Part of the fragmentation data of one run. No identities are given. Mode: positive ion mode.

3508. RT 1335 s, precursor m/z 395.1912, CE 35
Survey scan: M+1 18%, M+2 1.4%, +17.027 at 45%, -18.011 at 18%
[mz 129.0400 abund 2, mz 148.1023 abund 5, mz 231.2346 abund 8, mz 232.1047 abund 12, mz 291.9099 abund 2, mz 324.0345 abund 4, mz 332.8343 abund 2, mz 341.7532 abund 7, mz 350.3076 abund 6, mz 351.3257 abund 11, mz 355.1604 abund 10, mz 359.9524 abund 10, mz 368.2543 abund 4, mz 377.9640 abund 100, mz 378.9642 abund 3, mz 381.0627 abund 7, mz 387.0271 abund 8]

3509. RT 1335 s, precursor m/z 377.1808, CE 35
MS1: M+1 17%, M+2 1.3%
[mz 127.1247 abund 8, mz 187.2096 abund 4, mz 213.1508 abund 2, mz 231.1075 abund 75, mz 237.1122 abund 4, mz 255.1511 abund 2, mz 315.2355 abund 11, mz 323.1492 abund 2, mz 340.8376 abund 26, mz 358.9396 abund 100]

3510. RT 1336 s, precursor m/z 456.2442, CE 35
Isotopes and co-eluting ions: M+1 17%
[mz 197.1324 abund 8, mz 213.1570 abund 4, mz 215.1068 abund 3, mz 231.0490 abund 35, mz 275.1481 abund 2, mz 300.8318 abund 19, mz 318.1452 abund 3, mz 318.9702 abund 29, mz 336.3726 abund 14, mz 337.0751 abund 100, mz 354.2064 abund 3, mz 354.9676 abund 48, mz 438.0584 abund 5, mz 440.9745 abund 4, mz 447.4350 abund 3]

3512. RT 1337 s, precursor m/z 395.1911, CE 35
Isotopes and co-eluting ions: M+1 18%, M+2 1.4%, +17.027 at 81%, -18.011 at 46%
[mz 147.0554 abund 7, mz 231.0725 abund 7, mz 249.0161 abund 3, mz 340.9468 abund 2, mz 359.0209 abund 12, mz 376.9284 abund 100]

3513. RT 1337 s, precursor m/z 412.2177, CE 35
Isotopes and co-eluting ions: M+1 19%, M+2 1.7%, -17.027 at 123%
[mz 377.1625 abund 19, mz 394.3449 abund 22, mz 394.9974 abund 100]

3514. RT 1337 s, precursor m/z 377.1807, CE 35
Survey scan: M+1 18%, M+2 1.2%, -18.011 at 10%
[mz 127.0396 abund 5, mz 187.1873 abund 4, mz 213.1105 abund 3, mz 231.0837 abund 73, mz 237.0340 abund 4, mz 255.2279 abund 3, mz 315.2185 abund 11, mz 340.0737 abund 4, mz 340.8752 abund 23, mz 358.8851 abund 100]

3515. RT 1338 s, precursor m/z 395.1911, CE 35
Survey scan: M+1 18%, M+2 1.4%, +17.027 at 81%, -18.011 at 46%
[mz 147.0000 abund 5, mz 148.0093 abund 2, mz 215.2092 abund 4, mz 217.2711 abund 4, mz 249.8484 abund 3, mz 349.1816 abund 3, mz 351.2658 abund 5, mz 352.4216 abund 5, mz 360.1494 abund 15, mz 365.0571 abund 2, mz 367.7735 abund 3, mz 373.1493 abund 5, mz 373.8324 abund 3, mz 376.9710 abund 24, mz 378.1234 abund 100, mz 381.4313 abund 3, mz 386.1795 abund 4, mz 387.1202 abund 3]

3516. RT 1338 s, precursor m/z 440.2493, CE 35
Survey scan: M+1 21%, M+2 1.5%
[mz 231.1188 abund 24, mz 237.1597 abund 2, mz 315.2466 abund 3, mz 341.0316 abund 6, mz 359.0238 abund 37, mz 376.3596 abund 9, mz 377.0503 abund 100, mz 394.3523 abund 5, mz 394.9725 abund 24]

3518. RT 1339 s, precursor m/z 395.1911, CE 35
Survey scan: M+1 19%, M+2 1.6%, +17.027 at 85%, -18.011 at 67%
[mz 147.1048 abund 3, mz 231.0841 abund 5, mz 358.9808 abund 12, mz 376.9389 abund 100]

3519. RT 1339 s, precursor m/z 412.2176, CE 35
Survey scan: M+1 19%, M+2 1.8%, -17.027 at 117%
[mz 376.3655 abund 3, mz 377.0321 abund 22, mz 394.3434 abund 23, mz 394.9651 abund 100]

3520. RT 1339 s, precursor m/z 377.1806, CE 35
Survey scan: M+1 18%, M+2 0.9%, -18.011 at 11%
[mz 127.1126 abund 4, mz 187.1109 abund 4, mz 213.1030 abund 3, mz 231.0417 abund 75, mz 237.2106 abund 4, mz 255.1868 abund 3, mz 315.1252 abund 12, mz 340.9855 abund 23, mz 358.9556 abund 100]

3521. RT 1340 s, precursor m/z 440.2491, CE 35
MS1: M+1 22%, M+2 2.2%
[mz 231.0664 abund 22, mz 315.2497 abund 4, mz 341.0023 abund 6, mz 359.0292 abund 35, mz 376.9635 abund 100, mz 394.4812 abund 7, mz 395.1362 abund 17]

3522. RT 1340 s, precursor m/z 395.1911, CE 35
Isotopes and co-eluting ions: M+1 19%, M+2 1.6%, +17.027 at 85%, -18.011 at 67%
[mz 147.1763 abund 3, mz 231.0052 abund 2, mz 358.9838 abund 5, mz 376.8915 abund 100, mz 377.9384 abund 8]

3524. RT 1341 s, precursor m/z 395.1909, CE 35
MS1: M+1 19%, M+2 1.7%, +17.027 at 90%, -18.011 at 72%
[mz 231.0802 abund 5, mz 358.9866 abund 11, mz 376.9213 abund 100]

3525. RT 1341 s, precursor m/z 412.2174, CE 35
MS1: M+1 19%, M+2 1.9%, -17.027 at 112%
[mz 376.9274 abund 27, mz 394.3468 abund 23, mz 394.9753 abund 100]

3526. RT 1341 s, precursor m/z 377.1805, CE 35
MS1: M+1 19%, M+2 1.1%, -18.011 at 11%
[mz 127.1018 abund 4, mz 187.1398 abund 4, mz 213.2400 abund 2, mz 231.0885 abund 71, mz 237.0836 abund 3, mz 315.3103 abund 11, mz 340.2831 abund 6, mz 340.9613 abund 17, mz 358.9636 abund 100]

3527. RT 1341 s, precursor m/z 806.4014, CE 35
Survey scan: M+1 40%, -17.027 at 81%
[mz 502.3286 abund 18, mz 570.3969 abund 61, mz 643.9569 abund 44, mz 645.5654 abund 28, mz 668.4438 abund 40, mz 690.6832 abund 30, mz 746.2917 abund 16, mz 762.4929 abund 63, mz 775.5248 abund 16, mz 788.5939 abund 100, mz 789.3647 abund 11]

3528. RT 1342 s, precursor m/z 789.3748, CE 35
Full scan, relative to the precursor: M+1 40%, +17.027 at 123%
[mz 315.2682 abund 11, mz 403.1936 abund 16, mz 419.2944 abund 17, mz 424.0982 abund 23, mz 432.9749 abund 19, mz 434.1268 abund 30, mz 520.2808 abund 37, mz 599.5342 abund 18, mz 606.0995 abund 34, mz 617.0052 abund 41, mz 648.4612 abund 29, mz 691.1296 abund 53, mz 705.8723 abund 45, mz 754.8891 abund 18, mz 771.5376 abund 100, mz 772.2913 abund 38]

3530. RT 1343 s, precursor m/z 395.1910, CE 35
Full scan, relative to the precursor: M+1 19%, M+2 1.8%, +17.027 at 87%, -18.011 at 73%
[mz 231.1689 abund 4, mz 359.0135 abund 11, mz 376.9738 abund 100]

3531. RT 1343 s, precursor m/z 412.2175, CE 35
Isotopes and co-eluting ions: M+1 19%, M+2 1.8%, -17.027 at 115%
[mz 376.9710 abund 26, mz 394.3296 abund 22, mz 394.9679 abund 100]

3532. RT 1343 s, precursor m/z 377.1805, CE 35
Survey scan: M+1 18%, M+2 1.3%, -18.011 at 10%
[mz 127.0780 abund 4, mz 187.1639 abund 4, mz 213.1637 abund 2, mz 231.0559 abund 73, mz 237.1306 abund 4, mz 255.2300 abund 3, mz 315.1448 abund 12, mz 340.2014 abund 4, mz 340.9060 abund 21, mz 358.9691 abund 100]

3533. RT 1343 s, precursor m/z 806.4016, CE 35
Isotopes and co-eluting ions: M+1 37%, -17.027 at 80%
[mz 364.0465 abund 27, mz 448.1849 abund 54, mz 450.1671 abund 38, mz 585.1136 abund 27, mz 589.2879 abund 32, mz 609.3513 abund 34, mz 634.3440 abund 19, mz 644.4204 abund 11, mz 652.7269 abund 100, mz 665.3425 abund 5, mz 693.1518 abund 18, mz 744.4029 abund 42, mz 774.5790 abund 55, mz 788.5890 abund 52, mz 797.5432 abund 57]

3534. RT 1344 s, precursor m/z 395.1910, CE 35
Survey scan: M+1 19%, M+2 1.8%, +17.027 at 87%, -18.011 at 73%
[mz 213.2490 abund 2, mz 231.0617 abund 8, mz 232.2190 abund 3, mz 309.1598 abund 3, mz 326.6968 abund 3, mz 333.1136 abund 4, mz 335.9783 abund 4, mz 341.7091 abund 4, mz 347.1392 abund 4, mz 350.1257 abund 3, mz 350.9558 abund 6, mz 352.0116 abund 3, mz 355.2286 abund 9, mz 358.9527 abund 7, mz 360.0703 abund 21, mz 361.1038 abund 5, mz 373.1550 abund 3, mz 376.4597 abund 7, mz 377.2489 abund 79, mz 378.1752 abund 100, mz 379.4362 abund 2, mz 387.2812 abund 8]

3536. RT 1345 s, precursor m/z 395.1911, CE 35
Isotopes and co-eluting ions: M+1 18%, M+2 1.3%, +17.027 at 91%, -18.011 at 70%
[mz 231.1756 abund 5, mz 359.0764 abund 10, mz 376.9374 abund 100]

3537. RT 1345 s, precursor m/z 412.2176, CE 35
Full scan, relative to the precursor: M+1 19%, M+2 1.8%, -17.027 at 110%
[mz 377.1075 abund 21, mz 394.8570 abund 100]

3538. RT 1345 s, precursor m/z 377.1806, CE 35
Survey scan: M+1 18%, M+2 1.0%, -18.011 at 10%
[mz 127.0803 abund 4, mz 187.2098 abund 4, mz 213.1369 abund 2, mz 231.0472 abund 72, mz 237.2595 abund 3, mz 255.2172 abund 3, mz 315.1897 abund 12, mz 340.0220 abund 2, mz 340.9184 abund 21, mz 358.9269 abund 100]

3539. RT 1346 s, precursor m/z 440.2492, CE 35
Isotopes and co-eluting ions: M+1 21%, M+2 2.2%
[mz 231.0117 abund 20, mz 315.1783 abund 2, mz 341.2616 abund 4, mz 358.9829 abund 32, mz 376.9089 abund 100, mz 394.1623 abund 4, mz 394.9626 abund 18]

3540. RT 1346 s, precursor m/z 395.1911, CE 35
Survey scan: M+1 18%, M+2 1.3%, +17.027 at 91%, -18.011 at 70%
[mz 130.1313 abund 4, mz 148.0710 abund 3, mz 178.1247 abund 4, mz 183.1452 abund 8, mz 203.0211 abund 4, mz 206.0940 abund 3, mz 213.2659 abund 5, mz 216.9478 abund 4, mz 232.2524 abund 7, mz 237.2616 abund 5, mz 249.0946 abund 9, mz 253.1074 abund 4, mz 260.2552 abund 3, mz 262.9803 abund 4, mz 267.0805 abund 4, mz 296.2355 abund 9, mz 297.1026 abund 7, mz 307.3105 abund 4, mz 309.1830 abund 6, mz 343.2786 abund 6, mz 345.6935 abund 11, mz 350.3375 abund 4, mz 351.1197 abund 12, mz 352.1913 abund 5, mz 354.3659 abund 4, mz 355.3964 abund 11, mz 361.3484 abund 11, mz 364.6503 abund 6, mz 365.2983 abund 6, mz 375.0759 abund 8, mz 376.9111 abund 6, mz 378.0292 abund 100, mz 379.0746 abund 6, mz 381.1857 abund 7, mz 387.4290 abund 3, mz 389.6514 abund 4]

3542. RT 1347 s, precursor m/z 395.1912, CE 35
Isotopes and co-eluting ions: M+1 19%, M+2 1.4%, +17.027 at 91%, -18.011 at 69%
[mz 147.0944 abund 2, mz 231.0926 abund 5, mz 359.1617 abund 10, mz 376.8622 abund 100]

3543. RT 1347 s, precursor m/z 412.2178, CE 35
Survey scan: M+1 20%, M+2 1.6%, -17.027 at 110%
[mz 376.9861 abund 21, mz 394.8700 abund 100]

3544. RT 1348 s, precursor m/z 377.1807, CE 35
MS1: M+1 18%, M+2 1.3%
[mz 127.0715 abund 4, mz 187.1510 abund 5, mz 213.0960 abund 3, mz 231.0599 abund 69, mz 237.2441 abund 3, mz 255.2320 abund 2, mz 315.2446 abund 9, mz 340.1085 abund 5, mz 340.9222 abund 19, mz 359.0197 abund 100]

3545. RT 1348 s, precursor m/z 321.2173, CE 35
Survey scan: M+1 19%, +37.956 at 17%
[mz 103.0787 abund 3, mz 146.0967 abund 36, mz 149.0329 abund 3, mz 157.1248 abund 4, mz 164.1398 abund 7, mz 166.1454 abund 100, mz 192.1095 abund 37, mz 216.2157 abund 27, mz 234.1942 abund 69, mz 262.2272 abund 17, mz 275.3244 abund 14, mz 279.9623 abund 4]

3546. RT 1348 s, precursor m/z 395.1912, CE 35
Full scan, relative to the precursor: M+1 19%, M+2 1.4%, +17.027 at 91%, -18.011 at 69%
[mz 147.0667 abund 2, mz 183.2040 abund 2, mz 231.1902 abund 5, mz 232.1008 abund 5, mz 248.9882 abund 6, mz 260.3214 abund 2, mz 342.1182 abund 5, mz 343.1503 abund 2, mz 355.2386 abund 10, mz 359.0722 abund 2, mz 360.0834 abund 13, mz 360.9339 abund 14, mz 364.1515 abund 2, mz 373.2856 abund 3, mz 376.2536 abund 3, mz 377.9548 abund 100, mz 378.6581 abund 8, mz 386.4089 abund 4, mz 387.2175 abund 6]

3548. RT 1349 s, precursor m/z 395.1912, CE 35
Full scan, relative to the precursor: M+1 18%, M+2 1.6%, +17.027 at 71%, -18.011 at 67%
[mz 147.1950 abund 3, mz 231.1792 abund 5, mz 359.1338 abund 8, mz 376.9115 abund 100]

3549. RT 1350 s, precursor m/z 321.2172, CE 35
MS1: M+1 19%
[mz 103.1355 abund 3, mz 120.1288 abund 100, mz 146.1627 abund 30, mz 157.1198 abund 3, mz 164.1078 abund 4, mz 166.0928 abund 74, mz 192.0687 abund 29, mz 216.1306 abund 23, mz 234.0874 abund 52, mz 262.2408 abund 13, mz 280.0350 abund 3, mz 303.1559 abund 3]

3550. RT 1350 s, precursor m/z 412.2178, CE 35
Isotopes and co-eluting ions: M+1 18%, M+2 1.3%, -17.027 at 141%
[mz 377.0701 abund 20, mz 394.8424 abund 100]

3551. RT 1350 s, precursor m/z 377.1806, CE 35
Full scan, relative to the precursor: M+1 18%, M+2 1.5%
[mz 127.0671 abund 4, mz 129.1513 abund 2, mz 187.0932 abund 5, mz 212.9877 abund 3, mz 231.0585 abund 74, mz 237.1123 abund 3, mz 249.0575 abund 6, mz 255.1935 abund 3, mz 315.2642 abund 11, mz 317.0752 abund 3, mz 339.9122 abund 2, mz 340.8931 abund 24, mz 358.9441 abund 100]

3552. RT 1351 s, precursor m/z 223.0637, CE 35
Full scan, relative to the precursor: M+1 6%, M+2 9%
[mz 207.0670 abund 100, mz 209.0690 abund 10]

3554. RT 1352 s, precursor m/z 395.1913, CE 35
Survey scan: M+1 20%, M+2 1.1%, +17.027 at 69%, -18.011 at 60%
[mz 129.1638 abund 2, mz 146.9154 abund 6, mz 231.1183 abund 6, mz 249.0749 abund 3, mz 358.9453 abund 10, mz 376.2642 abund 14, mz 376.9704 abund 100]

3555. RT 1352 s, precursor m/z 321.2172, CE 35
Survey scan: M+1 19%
[mz 103.1272 abund 3, mz 120.1456 abund 100, mz 146.0711 abund 24, mz 156.1714 abund 3, mz 157.1988 abund 2, mz 164.2037 abund 6, mz 166.1241 abund 76, mz 192.1496 abund 26, mz 216.2431 abund 21, mz 234.1241 abund 56, mz 262.2983 abund 17, mz 279.2510 abund 3, mz 280.0883 abund 6, mz 297.8539 abund 2, mz 303.1915 abund 11, mz 312.2377 abund 3]

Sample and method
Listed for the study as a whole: Physcomitrium patens, blank sample
Instrument: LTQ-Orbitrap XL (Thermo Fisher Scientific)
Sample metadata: treatment: 34S treatment; tissue: gametophore; organism: Physcomitrium patens; strain: Gransden
Project: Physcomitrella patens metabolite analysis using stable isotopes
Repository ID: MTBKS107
